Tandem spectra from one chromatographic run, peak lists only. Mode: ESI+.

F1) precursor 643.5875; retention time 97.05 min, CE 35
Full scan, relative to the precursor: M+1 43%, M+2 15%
* 625.6722 (int. 100)
* 624.8761 (int. 71)
* 516.3843 (int. 34)
* 545.6085 (int. 30)
* 463.4523 (int. 30)
* 597.3726 (int. 28)
* 531.7122 (int. 28)
* 558.5939 (int. 27)
* 583.6678 (int. 26)
* 585.5466 (int. 22)
* 449.4240 (int. 21)
* 197.0807 (int. 21)
* 457.5468 (int. 20)
* 586.7381 (int. 18)
* 505.5545 (int. 17)
* 491.5306 (int. 17)
* 560.6586 (int. 17)
* 450.3171 (int. 17)
* 409.0952 (int. 16)
* 410.0965 (int. 16)
* 504.5658 (int. 16)
* 490.6732 (int. 15)
* 432.0257 (int. 14)
* 530.6245 (int. 14)
* 477.4428 (int. 14)
* 392.4159 (int. 13)
* 615.0955 (int. 13)
* 544.5980 (int. 12)

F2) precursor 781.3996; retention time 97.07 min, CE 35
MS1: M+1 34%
* 763.6573 (int. 100)
* 391.3035 (int. 44)
* 762.6732 (int. 42)
* 705.6096 (int. 20)
* 363.3602 (int. 20)
* 409.3999 (int. 19)
* 349.2110 (int. 18)
* 519.4709 (int. 15)
* 321.3609 (int. 13)
* 373.2101 (int. 12)
* 611.2305 (int. 12)
* 537.2684 (int. 11)
* 347.2453 (int. 10)
* 735.6829 (int. 10)
* 736.7380 (int. 10)
* 583.5763 (int. 9)
* 335.3625 (int. 9)
* 745.6990 (int. 9)
* 325.2232 (int. 8)
* 629.4145 (int. 8)
* 390.6604 (int. 8)
* 461.5241 (int. 8)
* 721.6880 (int. 7)
* 331.3295 (int. 7)
* 247.1273 (int. 7)
* 411.4092 (int. 7)
* 473.3933 (int. 6)
* 687.4208 (int. 6)

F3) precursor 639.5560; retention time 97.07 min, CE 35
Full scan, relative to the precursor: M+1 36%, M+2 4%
* 389.3956 (int. 100)
* 406.8683 (int. 66)
* 621.7075 (int. 61)
* 387.3768 (int. 43)
* 621.0874 (int. 41)
* 371.3636 (int. 21)
* 611.5821 (int. 17)
* 411.3747 (int. 14)
* 205.0600 (int. 13)
* 412.3981 (int. 11)
* 593.1762 (int. 10)
* 219.1709 (int. 10)
* 607.5743 (int. 9)
* 430.1095 (int. 8)
* 386.7469 (int. 7)
* 576.6550 (int. 7)
* 404.7243 (int. 7)
* 620.2552 (int. 7)
* 388.3954 (int. 6)
* 622.7269 (int. 6)
* 447.4166 (int. 6)
* 451.3492 (int. 5)
* 589.3377 (int. 5)
* 543.5842 (int. 5)
* 603.9034 (int. 5)
* 405.7233 (int. 5)
* 606.9669 (int. 5)
* 249.0942 (int. 4)

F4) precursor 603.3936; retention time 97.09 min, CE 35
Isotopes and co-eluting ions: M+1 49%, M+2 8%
* 585.5611 (int. 100)
* 584.8203 (int. 16)
* 567.4277 (int. 13)
* 483.5240 (int. 12)
* 549.5305 (int. 10)
* 465.3949 (int. 4)
* 487.4344 (int. 3)
* 486.4763 (int. 3)
* 385.2424 (int. 2)
* 539.5538 (int. 2)
* 521.5978 (int. 2)
* 537.4860 (int. 2)
* 473.5289 (int. 2)
* 471.4565 (int. 2)
* 371.4131 (int. 2)
* 469.5177 (int. 2)
* 399.3675 (int. 2)
* 475.3281 (int. 1)
* 345.3234 (int. 1)
* 523.5529 (int. 1)
* 429.3101 (int. 1)
* 501.3792 (int. 1)
* 437.5006 (int. 1)
* 583.6375 (int. 1)
* 558.5892 (int. 1)
* 451.4274 (int. 1)
* 343.1995 (int. 1)
* 413.4905 (int. 1)

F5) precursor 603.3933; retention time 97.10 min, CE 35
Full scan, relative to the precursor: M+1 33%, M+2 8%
* 585.4372 (int. 100)
* 483.4412 (int. 10)
* 567.6483 (int. 10)
* 549.6378 (int. 7)
* 487.4869 (int. 3)
* 465.4626 (int. 3)
* 385.3716 (int. 3)
* 539.5202 (int. 3)
* 567.0114 (int. 3)
* 537.5990 (int. 3)
* 521.4859 (int. 2)
* 486.4794 (int. 2)
* 471.5076 (int. 2)
* 473.5002 (int. 1)
* 469.4081 (int. 1)
* 371.4018 (int. 1)
* 545.3814 (int. 1)
* 557.5453 (int. 1)
* 345.3121 (int. 1)
* 507.6643 (int. 1)
* 389.3479 (int. 1)
* 437.4858 (int. 1)
* 429.4219 (int. 1)
* 543.2147 (int. 1)
* 548.9890 (int. 1)

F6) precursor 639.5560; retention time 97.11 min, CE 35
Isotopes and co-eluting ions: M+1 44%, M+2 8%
* 389.3493 (int. 100)
* 621.5377 (int. 93)
* 406.6572 (int. 46)
* 387.2698 (int. 34)
* 620.5916 (int. 29)
* 407.3146 (int. 26)
* 611.6634 (int. 19)
* 371.3064 (int. 18)
* 369.3002 (int. 17)
* 412.3374 (int. 14)
* 411.3962 (int. 14)
* 607.4399 (int. 11)
* 205.1329 (int. 10)
* 565.5605 (int. 9)
* 429.9371 (int. 9)
* 603.5930 (int. 8)
* 580.8481 (int. 7)
* 405.0835 (int. 7)
* 465.5052 (int. 7)
* 219.0607 (int. 6)
* 447.3004 (int. 6)
* 575.7267 (int. 6)
* 579.6516 (int. 5)
* 249.1776 (int. 5)
* 365.3079 (int. 5)
* 539.6110 (int. 5)
* 283.2378 (int. 5)
* 509.3948 (int. 5)

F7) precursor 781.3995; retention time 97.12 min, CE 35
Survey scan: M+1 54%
* 763.6362 (int. 100)
* 391.3879 (int. 38)
* 762.4847 (int. 27)
* 409.3563 (int. 18)
* 363.3632 (int. 16)
* 321.2690 (int. 15)
* 611.5136 (int. 13)
* 705.3940 (int. 13)
* 349.3414 (int. 12)
* 629.4766 (int. 11)
* 745.5929 (int. 11)
* 518.9015 (int. 10)
* 461.3552 (int. 10)
* 345.1922 (int. 9)
* 501.3661 (int. 9)
* 347.2309 (int. 9)
* 735.8468 (int. 9)
* 397.2467 (int. 8)
* 225.2359 (int. 7)
* 489.3308 (int. 7)
* 736.6942 (int. 7)
* 543.5964 (int. 7)
* 413.4224 (int. 7)
* 279.1644 (int. 6)
* 687.6531 (int. 6)
* 389.2167 (int. 6)
* 417.3979 (int. 6)
* 331.3006 (int. 5)

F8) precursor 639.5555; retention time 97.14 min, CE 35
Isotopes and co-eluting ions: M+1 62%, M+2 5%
* 389.2942 (int. 100)
* 621.5186 (int. 86)
* 406.9443 (int. 74)
* 387.2308 (int. 42)
* 620.5235 (int. 26)
* 611.5836 (int. 19)
* 371.4415 (int. 14)
* 412.3710 (int. 13)
* 607.5312 (int. 11)
* 205.0369 (int. 11)
* 219.1315 (int. 9)
* 369.3879 (int. 9)
* 405.8108 (int. 8)
* 311.3620 (int. 8)
* 391.3676 (int. 7)
* 603.5430 (int. 7)
* 553.4415 (int. 6)
* 583.3994 (int. 5)
* 411.3023 (int. 5)
* 375.2722 (int. 5)
* 249.1299 (int. 4)
* 428.4731 (int. 4)
* 191.0942 (int. 4)
* 589.7630 (int. 4)
* 404.7097 (int. 4)
* 537.3991 (int. 4)
* 579.5925 (int. 4)
* 233.0296 (int. 4)

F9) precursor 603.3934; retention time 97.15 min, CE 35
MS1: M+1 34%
* 585.5337 (int. 100)
* 483.5233 (int. 13)
* 567.5117 (int. 11)
* 584.4820 (int. 8)
* 549.5291 (int. 7)
* 465.5313 (int. 3)
* 469.5406 (int. 2)
* 539.4731 (int. 2)
* 519.3637 (int. 2)
* 471.4512 (int. 2)
* 501.4555 (int. 2)
* 487.4913 (int. 2)
* 473.5088 (int. 2)
* 486.4807 (int. 2)
* 566.8846 (int. 2)
* 385.4169 (int. 2)
* 537.5089 (int. 2)
* 429.4610 (int. 1)
* 437.4551 (int. 1)
* 475.4412 (int. 1)
* 389.4766 (int. 1)
* 371.2607 (int. 1)
* 521.5005 (int. 1)
* 399.3296 (int. 1)
* 455.4551 (int. 1)
* 545.5064 (int. 1)

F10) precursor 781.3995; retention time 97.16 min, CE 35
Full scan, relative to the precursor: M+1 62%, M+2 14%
* 763.5790 (int. 100)
* 391.4139 (int. 39)
* 762.6756 (int. 36)
* 363.3450 (int. 17)
* 321.4006 (int. 12)
* 349.3799 (int. 12)
* 629.3831 (int. 10)
* 519.5513 (int. 10)
* 347.3436 (int. 10)
* 335.3197 (int. 10)
* 687.3588 (int. 9)
* 409.4757 (int. 9)
* 735.5949 (int. 9)
* 461.3817 (int. 8)
* 537.4302 (int. 8)
* 611.4384 (int. 8)
* 279.2164 (int. 8)
* 705.5643 (int. 8)
* 745.6091 (int. 7)
* 307.2089 (int. 7)
* 305.2697 (int. 7)
* 373.3344 (int. 6)
* 583.5754 (int. 6)
* 225.1159 (int. 6)
* 345.3000 (int. 6)
* 543.5043 (int. 6)
* 427.4307 (int. 6)
* 415.4567 (int. 5)

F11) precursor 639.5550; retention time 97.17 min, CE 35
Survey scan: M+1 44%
* 621.5640 (int. 100)
* 389.3206 (int. 95)
* 407.0743 (int. 78)
* 387.2488 (int. 49)
* 620.6596 (int. 29)
* 371.3903 (int. 20)
* 611.6835 (int. 18)
* 607.5831 (int. 14)
* 412.4700 (int. 14)
* 406.1588 (int. 13)
* 205.0611 (int. 11)
* 411.3860 (int. 11)
* 602.9720 (int. 9)
* 589.3674 (int. 8)
* 447.4202 (int. 7)
* 593.5473 (int. 7)
* 319.3792 (int. 7)
* 219.0954 (int. 7)
* 191.1461 (int. 6)
* 622.4471 (int. 6)
* 575.5389 (int. 6)
* 277.3383 (int. 6)
* 592.5828 (int. 5)
* 303.2231 (int. 5)
* 487.5685 (int. 5)
* 430.2640 (int. 5)
* 313.3420 (int. 5)
* 565.4787 (int. 5)

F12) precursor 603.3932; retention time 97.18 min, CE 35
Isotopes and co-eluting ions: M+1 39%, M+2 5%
* 585.5184 (int. 100)
* 584.6649 (int. 12)
* 483.5149 (int. 10)
* 567.6199 (int. 10)
* 549.4818 (int. 8)
* 487.4753 (int. 3)
* 539.6016 (int. 3)
* 537.4955 (int. 2)
* 521.5118 (int. 2)
* 471.5109 (int. 2)
* 469.4994 (int. 2)
* 385.3663 (int. 2)
* 473.5520 (int. 2)
* 486.4317 (int. 2)
* 389.4214 (int. 2)
* 399.3858 (int. 2)
* 501.5639 (int. 1)
* 429.4220 (int. 1)
* 519.5256 (int. 1)
* 566.7546 (int. 1)
* 451.3906 (int. 1)
* 523.5048 (int. 1)
* 583.5662 (int. 1)

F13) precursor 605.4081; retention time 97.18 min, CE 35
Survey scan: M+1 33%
* 411.3148 (int. 100)
* 586.4806 (int. 24)
* 587.5599 (int. 8)
* 568.5482 (int. 2)
* 437.3444 (int. 2)
* 484.4579 (int. 1)

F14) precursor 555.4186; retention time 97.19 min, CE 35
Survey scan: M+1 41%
* 363.3629 (int. 100)
* 457.5333 (int. 44)
* 365.3589 (int. 38)
* 405.4020 (int. 32)
* 537.4235 (int. 26)
* 443.4112 (int. 24)
* 429.2809 (int. 22)
* 415.4167 (int. 21)
* 417.4608 (int. 20)
* 403.4675 (int. 18)
* 513.6150 (int. 18)
* 431.3903 (int. 18)
* 471.4581 (int. 17)
* 499.4987 (int. 16)
* 265.3028 (int. 15)
* 419.3638 (int. 15)
* 473.4519 (int. 14)
* 375.1928 (int. 13)
* 527.6193 (int. 12)
* 377.4156 (int. 12)
* 335.0981 (int. 12)
* 512.5025 (int. 11)
* 279.2829 (int. 11)
* 293.2875 (int. 11)
* 445.3690 (int. 10)
* 456.4865 (int. 10)
* 321.3931 (int. 10)
* 416.3691 (int. 10)

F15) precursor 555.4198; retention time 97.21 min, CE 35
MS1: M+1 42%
* 363.3680 (int. 100)
* 415.3799 (int. 31)
* 417.4701 (int. 25)
* 405.3676 (int. 22)
* 443.4921 (int. 22)
* 471.5112 (int. 20)
* 403.4476 (int. 18)
* 537.6004 (int. 18)
* 499.5439 (int. 18)
* 279.2617 (int. 17)
* 429.4412 (int. 16)
* 473.4207 (int. 15)
* 431.4985 (int. 15)
* 485.5901 (int. 14)
* 265.2881 (int. 13)
* 445.4846 (int. 12)
* 513.5279 (int. 12)
* 377.4465 (int. 11)
* 416.3511 (int. 11)
* 293.2396 (int. 10)
* 419.4645 (int. 10)
* 351.2529 (int. 9)
* 401.4586 (int. 9)
* 389.4783 (int. 9)
* 456.5218 (int. 9)
* 281.2315 (int. 9)
* 391.3153 (int. 9)
* 375.3947 (int. 8)

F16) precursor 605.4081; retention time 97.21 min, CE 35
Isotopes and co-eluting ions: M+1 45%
* 411.2592 (int. 100)
* 586.5654 (int. 17)
* 587.5377 (int. 6)
* 437.3498 (int. 2)
* 484.4514 (int. 1)
* 568.6533 (int. 1)
* 393.3821 (int. 1)
* 550.4748 (int. 1)

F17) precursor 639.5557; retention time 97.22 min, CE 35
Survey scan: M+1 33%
* 621.5590 (int. 100)
* 389.2568 (int. 77)
* 407.0353 (int. 72)
* 387.2698 (int. 40)
* 620.5900 (int. 32)
* 611.8096 (int. 17)
* 371.4062 (int. 17)
* 369.4435 (int. 14)
* 406.0782 (int. 12)
* 411.2420 (int. 10)
* 412.4108 (int. 10)
* 607.0574 (int. 9)
* 429.8077 (int. 8)
* 579.3865 (int. 8)
* 404.9648 (int. 7)
* 204.9593 (int. 7)
* 603.2831 (int. 7)
* 219.1814 (int. 7)
* 283.2958 (int. 6)
* 365.3648 (int. 6)
* 509.2869 (int. 6)
* 368.8405 (int. 6)
* 551.3965 (int. 5)
* 593.6252 (int. 5)
* 313.2025 (int. 5)
* 589.5092 (int. 5)
* 580.8859 (int. 5)
* 499.6948 (int. 5)

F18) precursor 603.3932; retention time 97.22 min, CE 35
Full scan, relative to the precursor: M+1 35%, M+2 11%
* 585.5449 (int. 100)
* 584.8080 (int. 17)
* 567.5955 (int. 13)
* 483.4889 (int. 12)
* 549.5834 (int. 10)
* 465.4357 (int. 3)
* 487.4178 (int. 3)
* 471.3670 (int. 3)
* 539.5646 (int. 3)
* 537.4647 (int. 2)
* 475.4989 (int. 2)
* 486.4852 (int. 2)
* 521.5132 (int. 2)
* 519.3209 (int. 2)
* 557.3943 (int. 2)
* 399.4640 (int. 2)
* 501.4579 (int. 2)
* 385.3196 (int. 2)
* 566.8851 (int. 1)
* 389.2856 (int. 1)
* 436.3776 (int. 1)
* 545.6277 (int. 1)
* 455.2914 (int. 1)
* 429.3910 (int. 1)
* 473.5508 (int. 1)
* 437.4363 (int. 1)
* 431.4714 (int. 1)
* 427.4368 (int. 1)

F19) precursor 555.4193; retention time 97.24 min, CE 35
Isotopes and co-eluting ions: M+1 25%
* 363.3148 (int. 100)
* 365.3479 (int. 36)
* 457.4742 (int. 27)
* 403.4059 (int. 25)
* 415.4135 (int. 23)
* 443.4424 (int. 22)
* 537.3693 (int. 21)
* 471.4894 (int. 21)
* 405.3800 (int. 20)
* 431.4880 (int. 20)
* 429.5146 (int. 17)
* 417.4935 (int. 17)
* 499.5165 (int. 16)
* 527.5228 (int. 12)
* 473.5161 (int. 11)
* 389.3872 (int. 11)
* 445.4872 (int. 11)
* 265.1931 (int. 11)
* 379.4692 (int. 11)
* 401.3501 (int. 11)
* 251.2249 (int. 10)
* 456.4992 (int. 10)
* 351.3906 (int. 10)
* 361.4161 (int. 10)
* 364.3886 (int. 10)
* 419.4068 (int. 10)
* 279.2657 (int. 10)
* 485.2246 (int. 9)

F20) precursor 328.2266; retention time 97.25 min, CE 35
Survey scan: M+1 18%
* 286.2823 (int. 100)
* 268.2415 (int. 39)
* 310.2993 (int. 21)
* 309.3698 (int. 14)
* 270.2470 (int. 10)
* 285.2772 (int. 8)
* 284.2334 (int. 6)
* 300.1749 (int. 4)
* 242.2480 (int. 4)
* 228.1349 (int. 3)
* 271.3166 (int. 2)
* 258.2516 (int. 2)
* 183.0935 (int. 2)
* 287.2937 (int. 2)
* 213.1388 (int. 2)
* 308.6911 (int. 2)
* 227.1165 (int. 1)
* 257.1723 (int. 1)
* 216.1497 (int. 1)
* 200.1385 (int. 1)
* 281.1932 (int. 1)
* 129.0061 (int. 1)
* 311.3351 (int. 1)
* 215.1558 (int. 1)
* 192.0791 (int. 1)
* 186.2216 (int. 1)

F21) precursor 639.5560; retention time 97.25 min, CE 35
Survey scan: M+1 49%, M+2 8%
* 389.3776 (int. 100)
* 621.5991 (int. 88)
* 406.9903 (int. 69)
* 620.6318 (int. 37)
* 387.3301 (int. 21)
* 371.3320 (int. 19)
* 611.5937 (int. 19)
* 369.3071 (int. 13)
* 412.4208 (int. 13)
* 603.7971 (int. 12)
* 205.0641 (int. 9)
* 579.5147 (int. 9)
* 565.3806 (int. 8)
* 593.4567 (int. 7)
* 603.0864 (int. 7)
* 411.3684 (int. 7)
* 391.2724 (int. 6)
* 427.3208 (int. 6)
* 497.4634 (int. 5)
* 553.7225 (int. 5)
* 595.6428 (int. 5)
* 318.8855 (int. 5)
* 622.4196 (int. 5)
* 187.1278 (int. 5)
* 535.1086 (int. 5)
* 543.5284 (int. 4)
* 575.3912 (int. 4)
* 523.5693 (int. 4)

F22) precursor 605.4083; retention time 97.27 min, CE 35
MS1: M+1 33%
* 411.4048 (int. 100)
* 586.5225 (int. 10)
* 587.5836 (int. 4)
* 393.4727 (int. 1)
* 568.5430 (int. 1)

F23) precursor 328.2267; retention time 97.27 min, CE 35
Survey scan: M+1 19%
* 286.2849 (int. 100)
* 268.2420 (int. 41)
* 310.2798 (int. 22)
* 309.2592 (int. 13)
* 270.2415 (int. 12)
* 284.2581 (int. 7)
* 242.2224 (int. 4)
* 300.3312 (int. 4)
* 260.1883 (int. 3)
* 183.0353 (int. 3)
* 271.3171 (int. 2)
* 258.2960 (int. 2)
* 228.1190 (int. 2)
* 257.2676 (int. 2)
* 311.2486 (int. 2)
* 243.2572 (int. 2)
* 249.2943 (int. 1)
* 269.2415 (int. 1)
* 213.1762 (int. 1)
* 244.2901 (int. 1)
* 214.2362 (int. 1)
* 175.0633 (int. 1)
* 200.0570 (int. 1)
* 129.0851 (int. 1)

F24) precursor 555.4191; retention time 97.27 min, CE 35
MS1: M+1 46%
* 363.3267 (int. 100)
* 365.4221 (int. 29)
* 457.5525 (int. 26)
* 405.4086 (int. 21)
* 443.4960 (int. 19)
* 403.4268 (int. 18)
* 417.4146 (int. 18)
* 415.2979 (int. 18)
* 499.4477 (int. 17)
* 429.4034 (int. 17)
* 471.4980 (int. 15)
* 537.5143 (int. 14)
* 473.5056 (int. 13)
* 431.4189 (int. 13)
* 445.4321 (int. 13)
* 377.2560 (int. 13)
* 513.5309 (int. 10)
* 253.0517 (int. 10)
* 375.3594 (int. 9)
* 407.4492 (int. 9)
* 349.3374 (int. 9)
* 279.2020 (int. 9)
* 512.5999 (int. 8)
* 351.3287 (int. 8)
* 389.3850 (int. 8)
* 433.4656 (int. 8)
* 379.3895 (int. 8)
* 335.3614 (int. 8)

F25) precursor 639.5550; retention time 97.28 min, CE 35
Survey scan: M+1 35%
* 389.3532 (int. 100)
* 621.5635 (int. 97)
* 406.9467 (int. 76)
* 620.6418 (int. 35)
* 387.3453 (int. 33)
* 611.5955 (int. 24)
* 371.3945 (int. 14)
* 369.3169 (int. 14)
* 205.0793 (int. 11)
* 607.5858 (int. 11)
* 283.1269 (int. 10)
* 565.2823 (int. 9)
* 219.1415 (int. 9)
* 575.4439 (int. 8)
* 603.1384 (int. 8)
* 404.9923 (int. 7)
* 622.5350 (int. 7)
* 411.2700 (int. 6)
* 579.5548 (int. 6)
* 593.1971 (int. 5)
* 428.3378 (int. 5)
* 595.5079 (int. 5)
* 589.5259 (int. 5)
* 412.3276 (int. 5)
* 187.1289 (int. 5)
* 365.2450 (int. 5)
* 345.2102 (int. 4)
* 551.4789 (int. 4)

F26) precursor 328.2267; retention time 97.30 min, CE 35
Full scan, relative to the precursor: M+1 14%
* 286.2086 (int. 100)
* 268.2734 (int. 37)
* 310.2859 (int. 17)
* 270.2587 (int. 11)
* 309.2722 (int. 8)
* 284.3050 (int. 6)
* 242.2238 (int. 3)
* 260.1690 (int. 3)
* 300.2159 (int. 3)
* 271.2272 (int. 2)
* 244.2807 (int. 2)
* 200.2331 (int. 1)
* 257.3168 (int. 1)
* 183.1797 (int. 1)
* 256.2473 (int. 1)
* 228.2365 (int. 1)
* 313.3287 (int. 1)
* 269.2522 (int. 1)
* 243.0446 (int. 1)

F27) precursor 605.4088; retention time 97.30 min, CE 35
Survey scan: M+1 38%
* 411.2922 (int. 100)
* 586.5349 (int. 6)
* 587.5464 (int. 3)

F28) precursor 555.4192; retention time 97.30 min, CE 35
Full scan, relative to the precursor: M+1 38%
* 363.3180 (int. 100)
* 365.4034 (int. 33)
* 457.4718 (int. 32)
* 499.4045 (int. 20)
* 415.3251 (int. 20)
* 403.3980 (int. 20)
* 537.5447 (int. 20)
* 405.4125 (int. 19)
* 443.4359 (int. 18)
* 377.3973 (int. 15)
* 471.4894 (int. 14)
* 512.4864 (int. 14)
* 419.5082 (int. 13)
* 513.4788 (int. 13)
* 375.4279 (int. 12)
* 361.4185 (int. 11)
* 473.4920 (int. 10)
* 401.4354 (int. 10)
* 279.2960 (int. 10)
* 265.2096 (int. 10)
* 445.4844 (int. 10)
* 267.2186 (int. 9)
* 293.2797 (int. 8)
* 509.3904 (int. 8)
* 389.3412 (int. 8)
* 335.3768 (int. 8)
* 351.3664 (int. 8)
* 391.3898 (int. 8)

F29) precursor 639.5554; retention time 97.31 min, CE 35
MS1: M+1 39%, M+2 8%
* 621.6191 (int. 100)
* 389.4413 (int. 93)
* 406.8586 (int. 67)
* 620.8034 (int. 39)
* 387.2593 (int. 37)
* 611.6821 (int. 23)
* 369.3700 (int. 16)
* 371.3001 (int. 13)
* 311.3845 (int. 12)
* 388.4490 (int. 10)
* 391.2882 (int. 8)
* 603.5834 (int. 7)
* 497.4569 (int. 7)
* 576.6851 (int. 7)
* 553.8477 (int. 7)
* 219.0215 (int. 7)
* 579.5659 (int. 7)
* 551.3561 (int. 7)
* 405.1603 (int. 7)
* 509.4457 (int. 6)
* 275.1275 (int. 6)
* 602.8582 (int. 6)
* 607.5401 (int. 6)
* 341.2455 (int. 5)
* 319.3256 (int. 5)
* 578.5953 (int. 5)
* 237.0890 (int. 5)
* 205.0799 (int. 5)

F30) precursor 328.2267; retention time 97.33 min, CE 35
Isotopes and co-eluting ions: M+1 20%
* 286.2613 (int. 100)
* 268.2534 (int. 43)
* 310.3189 (int. 18)
* 270.1838 (int. 12)
* 309.2254 (int. 9)
* 284.2557 (int. 6)
* 300.3239 (int. 5)
* 260.2906 (int. 4)
* 242.1559 (int. 3)
* 271.2646 (int. 2)
* 257.2613 (int. 2)
* 228.2098 (int. 2)
* 258.2920 (int. 2)
* 183.1050 (int. 2)
* 287.3225 (int. 1)
* 200.2217 (int. 1)
* 213.1389 (int. 1)
* 256.2263 (int. 1)

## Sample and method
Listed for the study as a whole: Petroselinum crispum, blank sample
Mass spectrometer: LTQ-FT (Thermo Fisher Scientific)
This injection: organism: Petroselinum crispum; cultivar: Paramount; treatment: cultivation shelf grown, 15N labeled; tissue: root
Study: LC-MS analysis of parsley
